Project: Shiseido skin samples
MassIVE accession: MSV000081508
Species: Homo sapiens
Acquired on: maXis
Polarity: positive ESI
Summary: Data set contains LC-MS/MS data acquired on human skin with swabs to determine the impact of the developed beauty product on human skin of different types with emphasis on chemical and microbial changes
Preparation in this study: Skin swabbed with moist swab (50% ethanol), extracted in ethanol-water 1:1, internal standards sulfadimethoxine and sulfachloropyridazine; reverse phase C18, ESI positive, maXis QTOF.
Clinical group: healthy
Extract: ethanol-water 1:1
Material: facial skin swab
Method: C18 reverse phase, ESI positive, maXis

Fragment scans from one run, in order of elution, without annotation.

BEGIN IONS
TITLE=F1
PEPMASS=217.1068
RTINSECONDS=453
217.1049 100
175.1073 10
123.1200 12
END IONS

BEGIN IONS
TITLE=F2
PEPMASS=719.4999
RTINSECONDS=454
719.4913 100
717.9550 18
717.4603 46
716.9587 66
716.4625 97
546.8069 6
527.0703 6
488.8396 6
232.0822 6
87.0803 9
END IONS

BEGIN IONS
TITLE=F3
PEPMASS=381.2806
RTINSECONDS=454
381.2804 100
267.1009 10
197.1362 9
191.0678 10
163.1488 12
END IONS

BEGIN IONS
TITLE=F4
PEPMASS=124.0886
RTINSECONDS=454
124.0875 100
123.0973 13
END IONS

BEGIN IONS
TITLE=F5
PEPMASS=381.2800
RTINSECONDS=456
381.2780 100
379.1813 2
370.9117 1
335.1759 2
291.9037 5
240.1619 4
214.0875 1
192.0175 3
179.0221 5
147.1151 5
END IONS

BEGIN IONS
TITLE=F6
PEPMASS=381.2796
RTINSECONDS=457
381.2774 100
379.3102 3
371.2516 2
365.3264 2
363.2319 3
335.2006 2
331.2253 2
297.8721 2
230.9275 3
214.2556 3
END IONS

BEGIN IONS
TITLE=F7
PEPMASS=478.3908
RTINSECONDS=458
478.3864 100
469.8332 1
458.3568 2
438.0611 1
411.8530 2
308.1158 1
284.2709 3
283.2646 11
218.9343 2
145.0941 1
END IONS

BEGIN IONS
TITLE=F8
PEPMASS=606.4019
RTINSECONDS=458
606.3943 100
604.4093 3
603.9203 3
603.8877 3
603.3834 3
443.2986 2
439.3230 2
390.3462 2
133.0887 3
87.0421 2
END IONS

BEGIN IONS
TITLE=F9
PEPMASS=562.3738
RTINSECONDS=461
562.3692 100
560.3868 2
559.8892 5
559.3648 3
377.2197 3
357.3336 2
313.3063 2
300.9008 3
228.1216 2
133.0837 2
END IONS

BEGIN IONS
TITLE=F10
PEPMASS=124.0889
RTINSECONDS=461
124.0883 100
86.9865 9
END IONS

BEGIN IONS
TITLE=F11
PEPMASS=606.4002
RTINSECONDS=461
606.3946 87
603.5073 45
587.3738 32
519.7833 46
343.8401 43
309.2820 100
260.8903 40
221.1401 37
207.0512 33
139.1214 34
END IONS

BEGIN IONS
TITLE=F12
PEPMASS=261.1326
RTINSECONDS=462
261.1288 100
251.1514 5
243.9164 6
238.9180 12
237.0715 5
220.9020 6
219.1458 11
203.9109 9
184.8830 6
END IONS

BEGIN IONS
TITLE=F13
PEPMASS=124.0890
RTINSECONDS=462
124.0897 100
123.0898 13
END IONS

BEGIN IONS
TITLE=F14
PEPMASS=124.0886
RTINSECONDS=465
124.5566 4
124.0878 100
124.0378 29
123.0936 21
END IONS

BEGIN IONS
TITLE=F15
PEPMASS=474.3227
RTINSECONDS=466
474.3174 100
471.8148 15
456.3825 21
375.2393 18
351.7120 27
324.8178 20
314.8982 19
188.1136 21
111.0475 20
89.0644 16
END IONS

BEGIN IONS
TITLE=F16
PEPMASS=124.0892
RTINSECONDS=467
124.0879 100
124.0408 12
123.0564 8
END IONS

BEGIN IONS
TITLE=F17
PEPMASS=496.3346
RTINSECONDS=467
496.3304 100
438.8366 29
322.2152 22
284.8622 26
272.8855 24
267.1839 28
233.8979 24
222.1449 18
205.1581 22
137.1349 16
END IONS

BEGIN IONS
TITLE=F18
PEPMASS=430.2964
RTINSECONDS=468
430.2933 100
428.3781 16
404.8766 13
399.8657 16
363.1868 13
295.9202 16
226.9588 17
162.1387 15
147.0780 14
85.1027 24
END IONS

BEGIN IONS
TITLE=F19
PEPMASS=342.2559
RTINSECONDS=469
324.2335 35
320.8658 43
308.2437 82
303.2954 55
249.0678 58
198.1422 100
186.1309 34
184.1197 52
151.1101 49
123.1187 68
END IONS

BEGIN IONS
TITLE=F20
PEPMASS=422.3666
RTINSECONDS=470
422.3622 100
412.8199 7
388.6686 10
355.1777 11
350.9401 8
320.8595 8
318.2330 8
303.3707 9
209.0708 6
193.9933 6
END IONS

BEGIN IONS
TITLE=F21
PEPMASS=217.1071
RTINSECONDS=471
217.1056 100
200.9339 8
97.9907 12
END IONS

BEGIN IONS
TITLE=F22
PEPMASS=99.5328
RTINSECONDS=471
99.5338 67
97.0297 100
91.5249 47
90.5071 54
END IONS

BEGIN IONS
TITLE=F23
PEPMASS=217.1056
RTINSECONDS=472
217.1054 100
200.9554 14
200.9277 16
END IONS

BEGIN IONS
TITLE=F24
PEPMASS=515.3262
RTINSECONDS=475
515.3223 100
513.3792 57
499.0527 17
494.7853 15
452.9858 13
347.2113 15
339.8727 17
269.9012 22
230.0247 11
140.9549 12
END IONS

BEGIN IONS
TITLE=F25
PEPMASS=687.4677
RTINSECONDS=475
687.4690 100
685.4272 26
684.4998 8
626.4988 8
620.7729 8
604.8268 12
538.7729 11
532.1982 10
288.9182 11
285.1705 10
END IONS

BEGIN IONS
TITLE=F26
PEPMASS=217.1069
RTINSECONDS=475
217.1082 100
200.9315 21
174.9574 13
134.0962 26
END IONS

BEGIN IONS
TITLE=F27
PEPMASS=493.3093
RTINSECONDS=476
493.3021 100
479.3145 28
476.7113 28
416.8821 33
415.1865 46
400.8463 19
360.1902 38
338.0650 40
320.8562 23
222.9051 24
END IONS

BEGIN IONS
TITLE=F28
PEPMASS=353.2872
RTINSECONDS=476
351.1757 35
350.8454 25
334.8646 20
332.3291 23
331.2968 100
313.2827 29
278.8947 37
240.9260 40
167.0394 42
156.9943 36
END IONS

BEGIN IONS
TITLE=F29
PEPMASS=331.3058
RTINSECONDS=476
331.3026 100
329.1952 20
296.1982 19
295.2799 16
262.8612 18
251.2779 19
221.1570 24
162.9077 20
95.0323 21
95.0140 19
END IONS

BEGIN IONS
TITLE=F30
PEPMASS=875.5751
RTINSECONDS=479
875.5670 100
872.6109 10
855.6339 9
841.5370 8
745.6943 9
687.4470 8
497.3111 10
417.0036 8
351.8798 13
89.0653 10
END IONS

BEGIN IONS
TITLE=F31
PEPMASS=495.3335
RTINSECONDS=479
484.8427 100
476.8199 95
439.3222 62
401.8457 67
369.1574 79
364.8190 62
339.8706 70
209.0823 81
97.1001 66
89.0654 90
END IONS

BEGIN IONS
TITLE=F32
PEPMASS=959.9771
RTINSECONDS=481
956.6708 96
846.5902 69
812.5916 79
733.2772 100
657.4137 95
567.9151 68
507.5005 66
376.2858 77
246.1582 68
184.1375 88
END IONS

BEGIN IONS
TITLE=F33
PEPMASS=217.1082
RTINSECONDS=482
217.1075 100
217.0642 11
END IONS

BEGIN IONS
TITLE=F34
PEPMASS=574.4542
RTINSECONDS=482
572.4284 48
571.4138 92
558.6680 71
553.3438 100
395.3145 65
319.0015 56
311.2023 56
258.1700 73
175.1458 65
142.1102 46
END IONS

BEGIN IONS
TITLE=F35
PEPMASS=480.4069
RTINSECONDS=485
480.4067 100
460.7897 3
459.7857 7
443.7576 3
433.2703 11
419.2167 6
376.2600 6
227.1273 8
END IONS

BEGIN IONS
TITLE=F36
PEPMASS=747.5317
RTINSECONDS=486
747.5217 100
745.4845 1
744.5445 2
741.5164 3
709.6838 2
702.2754 1
551.4118 2
539.3318 1
463.2520 2
303.2762 2
END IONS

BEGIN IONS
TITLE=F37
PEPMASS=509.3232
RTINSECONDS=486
509.3179 100
507.3384 30
493.3614 25
474.0782 21
459.2299 22
442.4836 23
435.1803 18
318.7765 18
206.1257 20
89.0566 21
END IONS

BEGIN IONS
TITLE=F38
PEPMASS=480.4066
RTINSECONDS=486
461.7074 38
457.0471 91
455.3367 52
421.2433 74
353.7729 59
348.1639 23
283.1730 71
251.0786 95
238.9150 100
184.8877 78
END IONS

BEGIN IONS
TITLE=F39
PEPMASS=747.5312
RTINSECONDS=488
747.5311 100
744.5312 38
648.4380 30
606.4218 33
605.4247 55
491.3643 30
437.2604 28
253.2904 30
188.1017 36
81.0743 30
END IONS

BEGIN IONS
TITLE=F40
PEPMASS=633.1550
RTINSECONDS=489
633.1500 100
629.9294 5
613.3875 7
603.8696 6
505.7552 4
505.2839 4
411.2766 4
386.4769 6
311.2929 6
85.1021 5
END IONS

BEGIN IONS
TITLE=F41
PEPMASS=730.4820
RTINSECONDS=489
730.4748 100
728.9818 8
728.5272 8
299.2075 10
295.9632 9
266.1725 11
237.1239 10
175.9668 8
165.0909 12
144.0779 12
END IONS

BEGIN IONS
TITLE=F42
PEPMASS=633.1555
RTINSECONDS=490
633.1528 100
631.4716 37
631.4093 17
630.3978 21
499.3624 14
483.3628 14
465.2791 18
333.1807 16
133.0847 25
90.0670 28
END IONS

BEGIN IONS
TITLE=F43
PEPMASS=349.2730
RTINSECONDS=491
347.2950 81
331.3064 67
320.8865 100
312.8658 23
206.9412 89
END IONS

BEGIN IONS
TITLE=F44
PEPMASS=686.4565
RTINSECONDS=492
686.4498 100
684.9269 21
684.4554 28
683.4548 17
503.3953 14
303.1752 18
283.1620 17
192.9734 21
186.9206 16
125.1321 19
END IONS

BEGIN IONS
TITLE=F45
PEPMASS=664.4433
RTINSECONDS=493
664.4338 100
662.5112 12
653.9478 12
606.3865 13
376.2733 12
351.2222 15
305.1705 13
210.1570 15
135.1194 19
99.1158 14
END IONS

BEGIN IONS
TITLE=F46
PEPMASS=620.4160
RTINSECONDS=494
620.4121 100
618.4278 4
617.9534 3
609.4088 2
419.2220 2
338.3112 2
289.1635 2
257.1429 2
177.1197 2
87.0433 2
END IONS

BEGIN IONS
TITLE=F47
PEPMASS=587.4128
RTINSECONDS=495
585.4498 55
341.3460 44
333.1896 45
314.7491 40
254.1355 40
175.0989 41
135.0995 51
134.0909 39
133.0872 77
89.0614 100
END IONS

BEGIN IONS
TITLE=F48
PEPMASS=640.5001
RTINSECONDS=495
640.4944 100
638.4420 31
637.4465 31
616.3771 22
598.4006 25
554.8818 21
418.3306 34
371.2268 22
308.2186 36
258.1711 21
END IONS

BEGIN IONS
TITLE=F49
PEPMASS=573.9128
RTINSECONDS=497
573.9092 52
571.4137 60
540.3702 59
510.3395 60
487.3120 46
475.1707 46
377.2186 50
179.1083 100
133.0842 50
132.1010 61
END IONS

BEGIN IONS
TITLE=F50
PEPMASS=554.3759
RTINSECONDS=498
554.3757 100
551.8864 3
520.7545 3
458.8088 3
334.2732 11
308.2220 28
254.1447 4
202.1585 3
183.2128 3
142.0854 6
END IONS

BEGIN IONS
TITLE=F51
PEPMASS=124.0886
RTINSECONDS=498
124.0877 100
106.9505 4
END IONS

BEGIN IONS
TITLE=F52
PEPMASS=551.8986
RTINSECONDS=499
550.3637 51
499.7958 61
493.7372 50
407.8484 50
398.9003 49
267.0447 51
254.1725 57
210.1445 50
135.9670 47
115.1114 100
END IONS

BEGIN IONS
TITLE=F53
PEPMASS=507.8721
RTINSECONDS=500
499.3554 100
482.2656 70
465.2751 98
373.2246 57
341.3416 67
276.1568 98
210.1127 66
199.0957 61
166.0911 56
97.1050 56
END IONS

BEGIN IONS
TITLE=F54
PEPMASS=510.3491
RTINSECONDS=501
510.3447 100
508.3762 12
481.2708 10
472.3478 15
466.9587 14
341.0540 10
284.8115 10
174.0382 19
133.0858 14
130.0398 14
END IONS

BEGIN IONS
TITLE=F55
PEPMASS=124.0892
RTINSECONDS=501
124.0869 100
107.0626 5
END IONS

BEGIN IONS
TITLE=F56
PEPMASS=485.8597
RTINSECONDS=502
474.2979 81
438.8285 49
400.8194 53
351.7012 100
329.6802 84
254.1466 74
251.0831 53
233.1090 76
135.0911 81
133.0806 56
END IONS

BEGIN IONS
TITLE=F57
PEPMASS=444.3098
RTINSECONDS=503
441.7976 100
394.2115 45
352.8289 44
331.2169 54
302.8651 47
302.8263 91
286.2466 76
233.0681 64
196.1490 43
194.0358 51
END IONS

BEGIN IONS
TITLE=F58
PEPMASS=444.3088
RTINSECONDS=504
444.3049 100
382.8299 8
285.8156 12
238.9104 9
89.0633 12
END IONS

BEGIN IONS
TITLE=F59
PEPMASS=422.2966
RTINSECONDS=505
422.2912 100
376.8987 18
360.8517 35
328.2848 13
287.1171 16
247.1726 23
245.1822 13
242.8384 26
169.1428 23
133.0855 15
END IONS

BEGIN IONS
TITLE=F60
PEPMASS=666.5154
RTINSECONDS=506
664.4413 100
663.4351 37
582.9989 31
446.3445 31
444.3551 41
379.8715 41
376.2775 45
371.3144 37
341.2889 29
309.2297 44
END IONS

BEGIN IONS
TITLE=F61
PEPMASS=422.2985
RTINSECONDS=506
376.8683 82
342.8546 58
320.8671 98
308.9218 71
286.9274 79
262.8939 40
244.8904 100
244.8466 62
185.0058 58
184.8887 76
END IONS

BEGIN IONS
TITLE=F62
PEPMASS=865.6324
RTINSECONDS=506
862.6556 100
862.3455 56
861.9312 92
861.4196 55
849.9999 57
818.6191 60
780.4064 82
536.0106 55
398.8491 60
80.9517 67
END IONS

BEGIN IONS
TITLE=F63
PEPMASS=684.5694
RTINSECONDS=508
684.5624 100
669.5314 4
668.5403 6
667.5281 17
171.1374 5
141.1697 4
133.0833 5
97.1054 5
96.0917 3
89.0618 7
END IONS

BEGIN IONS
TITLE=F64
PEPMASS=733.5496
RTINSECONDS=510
731.5091 100
716.6774 83
680.6649 68
670.4340 70
545.8251 78
539.7550 70
524.7026 65
477.7461 78
249.1746 69
157.0789 87
END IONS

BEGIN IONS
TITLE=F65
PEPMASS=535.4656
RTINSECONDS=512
533.3956 76
532.6934 39
342.3621 38
342.2417 39
341.3475 58
284.1682 50
283.1752 58
239.1503 60
133.0867 100
89.0597 42
END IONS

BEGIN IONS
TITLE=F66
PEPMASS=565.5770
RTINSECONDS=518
554.3502 17
480.7791 13
327.3367 19
311.3091 19
310.3086 96
309.3309 34
300.3048 29
283.2900 41
282.2785 100
281.3058 31
END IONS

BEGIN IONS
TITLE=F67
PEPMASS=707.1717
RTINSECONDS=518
707.1679 100
704.7179 42
696.4328 57
680.4769 29
629.3441 39
563.3767 35
542.3788 28
524.7153 27
432.9666 29
342.7723 38
END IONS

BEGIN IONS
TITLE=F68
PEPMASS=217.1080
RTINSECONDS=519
217.1047 100
82.9430 13
80.9470 10
END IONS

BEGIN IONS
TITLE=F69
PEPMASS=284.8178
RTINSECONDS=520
283.0796 28
279.9008 51
266.1290 32
243.8860 27
240.9298 36
222.9144 35
218.9350 100
210.1050 59
174.8660 37
147.0045 43
END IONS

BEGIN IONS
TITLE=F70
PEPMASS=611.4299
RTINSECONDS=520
611.4228 100
608.9565 18
602.4316 7
601.4481 8
575.6465 12
498.7537 11
443.0020 6
428.8239 8
284.8139 11
173.1868 8
END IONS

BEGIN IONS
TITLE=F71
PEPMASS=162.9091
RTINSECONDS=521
162.9091 100
108.5150 8
END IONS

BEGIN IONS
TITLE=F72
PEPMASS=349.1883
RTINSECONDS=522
349.1832 100
333.8101 7
332.9729 11
328.8421 12
300.8234 11
264.0598 11
248.9854 8
217.1596 14
180.9108 3
122.0417 9
END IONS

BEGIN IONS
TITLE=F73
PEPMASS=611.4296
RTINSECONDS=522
611.4226 100
608.9314 6
565.5660 8
434.7908 6
302.3356 8
174.1592 6
173.1532 12
162.9128 6
115.1111 6
81.0330 8
END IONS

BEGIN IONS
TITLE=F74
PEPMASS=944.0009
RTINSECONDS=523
943.9890 100
942.3998 14
895.3452 9
737.5174 6
623.4211 5
607.4027 7
265.1427 6
205.0448 6
117.0955 7
115.1044 5
END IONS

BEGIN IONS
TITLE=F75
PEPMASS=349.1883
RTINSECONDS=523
262.8489 95
203.1630 100
203.0477 26
END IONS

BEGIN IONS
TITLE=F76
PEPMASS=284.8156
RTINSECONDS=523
283.2786 39
261.8898 78
244.1624 79
241.2662 40
240.9213 100
240.2314 49
234.9081 44
222.9090 56
218.9431 54
140.0713 71
END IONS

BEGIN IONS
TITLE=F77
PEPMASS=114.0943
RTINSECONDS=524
114.3025 6
114.1746 14
114.0903 100
114.0101 3
113.0736 27
END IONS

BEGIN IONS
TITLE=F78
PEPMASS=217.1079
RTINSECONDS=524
217.1052 100
200.9224 10
148.4129 2
135.0790 3
END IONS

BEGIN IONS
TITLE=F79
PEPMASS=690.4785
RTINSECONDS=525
690.4744 100
688.9603 9
687.5114 13
669.4529 15
538.5914 9
349.2521 11
283.1598 9
193.9153 9
115.0792 9
99.0874 9
END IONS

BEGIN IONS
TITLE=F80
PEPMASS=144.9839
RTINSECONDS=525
144.9813 52
131.9600 33
121.9674 100
END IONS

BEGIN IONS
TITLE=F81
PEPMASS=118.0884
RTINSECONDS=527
118.0878 100
END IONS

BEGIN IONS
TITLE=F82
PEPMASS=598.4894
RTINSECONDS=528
598.4821 100
596.8962 6
581.4880 6
580.4645 8
362.9336 6
334.2692 16
296.1843 6
265.2392 7
248.2471 6
142.0810 6
END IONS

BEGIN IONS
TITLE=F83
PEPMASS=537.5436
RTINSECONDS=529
537.5367 63
300.3078 6
299.3084 17
282.2771 100
281.2947 6
262.1184 9
255.2496 7
254.2539 10
175.0183 9
80.9379 8
END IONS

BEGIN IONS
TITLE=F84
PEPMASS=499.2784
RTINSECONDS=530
499.2763 100
479.0806 8
467.3722 14
460.7689 10
457.3546 10
438.8486 8
341.8820 16
286.8393 17
285.8056 8
180.9162 12
END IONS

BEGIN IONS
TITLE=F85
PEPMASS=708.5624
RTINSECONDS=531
706.9727 40
556.8117 41
453.2497 37
377.2889 100
376.2822 87
359.2900 47
268.0319 40
215.1632 37
180.1410 43
157.1196 36
END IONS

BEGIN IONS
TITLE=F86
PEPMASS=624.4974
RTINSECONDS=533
622.0242 57
598.6437 39
559.5692 40
545.8647 37
392.9532 37
376.2875 100
328.2969 39
308.2163 41
290.1331 42
107.0866 40
END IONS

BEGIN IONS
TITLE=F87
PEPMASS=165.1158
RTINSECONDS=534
148.0883 94
124.0845 100
96.0778 18
END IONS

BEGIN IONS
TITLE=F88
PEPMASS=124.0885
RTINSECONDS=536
124.0871 100
83.0609 1
END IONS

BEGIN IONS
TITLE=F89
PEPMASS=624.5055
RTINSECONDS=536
402.3370 44
377.2916 21
376.2823 100
364.8327 18
334.2740 53
308.2238 60
290.2535 22
278.2083 21
122.1055 18
111.0846 25
END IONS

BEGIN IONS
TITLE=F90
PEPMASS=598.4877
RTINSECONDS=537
598.4788 100
497.3290 45
485.7426 32
411.3608 38
367.2617 39
357.1995 57
350.2827 42
309.2771 38
292.2351 31
207.8768 40
END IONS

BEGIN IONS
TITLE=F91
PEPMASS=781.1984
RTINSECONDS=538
781.1877 100
778.7881 4
763.6837 4
746.3207 6
690.0898 5
683.0710 5
610.9586 6
577.2872 5
426.3128 7
171.0213 4
END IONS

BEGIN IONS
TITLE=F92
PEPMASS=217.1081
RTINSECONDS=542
200.9219 100
189.1314 40
172.0840 39
80.9481 46
END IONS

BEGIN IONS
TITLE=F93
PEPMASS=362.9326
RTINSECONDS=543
361.1781 18
361.1555 24
300.8841 64
294.8840 20
226.9502 100
184.8846 12
161.0167 24
158.9721 22
END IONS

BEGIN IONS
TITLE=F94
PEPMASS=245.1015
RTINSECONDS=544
245.0999 100
202.1448 23
202.0497 17
148.0340 25
134.9552 30
END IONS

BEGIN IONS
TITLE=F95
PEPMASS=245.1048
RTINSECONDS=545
229.1429 84
204.0359 100
124.0902 90
END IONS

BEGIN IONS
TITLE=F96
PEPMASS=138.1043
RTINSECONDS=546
138.1009 100
130.8923 4
END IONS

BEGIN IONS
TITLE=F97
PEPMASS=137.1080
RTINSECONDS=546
137.1080 76
108.0834 100
END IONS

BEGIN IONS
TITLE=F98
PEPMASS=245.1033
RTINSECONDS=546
245.1019 100
213.1248 16
176.0570 13
158.9662 29
148.0879 9
135.0885 4
107.9662 34
END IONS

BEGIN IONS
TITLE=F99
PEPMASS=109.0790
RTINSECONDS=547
109.0758 100
97.5302 23
END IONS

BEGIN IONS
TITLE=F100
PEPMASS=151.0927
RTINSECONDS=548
151.0903 100
115.9640 19
86.1277 5
END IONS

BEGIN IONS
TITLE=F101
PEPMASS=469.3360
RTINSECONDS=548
469.3411 100
430.1611 29
425.7560 27
423.4951 7
422.7930 78
346.8205 32
302.8395 39
283.1278 23
225.1121 13
90.9774 27
END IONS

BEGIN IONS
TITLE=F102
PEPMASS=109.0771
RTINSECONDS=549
109.0772 100
108.2388 7
108.1906 2
108.0561 15
END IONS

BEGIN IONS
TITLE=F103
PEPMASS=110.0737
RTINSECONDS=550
110.0735 100
108.5161 32
99.5135 35
END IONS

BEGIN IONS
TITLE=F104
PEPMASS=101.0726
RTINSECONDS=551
101.0713 100
89.0021 12
END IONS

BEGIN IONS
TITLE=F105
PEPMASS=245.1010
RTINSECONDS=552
245.0984 100
219.9848 14
206.1311 17
198.9666 10
173.0229 14
158.9605 7
124.0881 14
107.9700 27
END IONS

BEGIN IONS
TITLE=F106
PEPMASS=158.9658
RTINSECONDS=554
158.9650 24
90.9782 100
END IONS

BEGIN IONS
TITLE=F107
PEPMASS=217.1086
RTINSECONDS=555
217.1055 100
217.0719 13
216.1296 8
END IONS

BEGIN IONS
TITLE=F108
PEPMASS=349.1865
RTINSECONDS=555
349.1851 100
331.2019 9
285.8021 3
282.8755 2
278.9032 12
256.8776 7
132.9729 3
END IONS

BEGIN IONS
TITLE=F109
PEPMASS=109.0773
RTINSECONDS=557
109.0759 100
93.0460 12
END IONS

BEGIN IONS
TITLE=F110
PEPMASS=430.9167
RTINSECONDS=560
429.3406 36
429.3151 34
429.2784 21
429.2398 13
428.2760 15
417.2054 15
389.2697 29
382.8430 33
365.2384 17
226.9488 100
END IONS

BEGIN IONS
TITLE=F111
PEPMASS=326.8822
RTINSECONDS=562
325.1276 10
279.9720 11
279.9086 12
243.0051 10
191.0261 14
190.9060 16
176.9707 12
160.9676 11
158.9640 100
90.9775 95
END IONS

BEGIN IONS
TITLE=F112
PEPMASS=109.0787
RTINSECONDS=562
109.2841 5
109.0767 100
107.9675 6
END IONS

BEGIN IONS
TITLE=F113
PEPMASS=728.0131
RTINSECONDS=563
728.0094 100
726.0450 7
725.4882 6
725.0482 5
725.0078 6
679.4606 7
563.3709 7
502.6036 5
186.1180 5
173.1543 7
END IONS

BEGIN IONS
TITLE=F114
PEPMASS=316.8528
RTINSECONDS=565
315.1660 100
288.9873 55
240.9163 65
182.8948 50
106.9621 66
80.9480 61
END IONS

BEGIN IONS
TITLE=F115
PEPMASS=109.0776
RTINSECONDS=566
109.0761 100
108.1963 4
END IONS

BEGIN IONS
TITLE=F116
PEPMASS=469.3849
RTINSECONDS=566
469.3788 100
423.7864 21
398.9748 7
371.8528 13
332.8091 14
331.1764 13
287.1759 9
256.8647 14
86.1049 23
END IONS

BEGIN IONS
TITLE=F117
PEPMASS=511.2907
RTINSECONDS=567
489.4041 10
469.3724 12
466.8639 14
448.3481 9
445.8366 10
398.8389 13
382.8410 10
323.9208 17
144.9474 20
142.9382 100
END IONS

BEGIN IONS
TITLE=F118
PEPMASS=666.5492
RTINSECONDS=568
666.5439 100
574.6597 12
541.8059 11
507.8085 12
448.3637 15
402.3379 13
350.2699 25
279.2219 13
175.1471 14
104.0728 16
END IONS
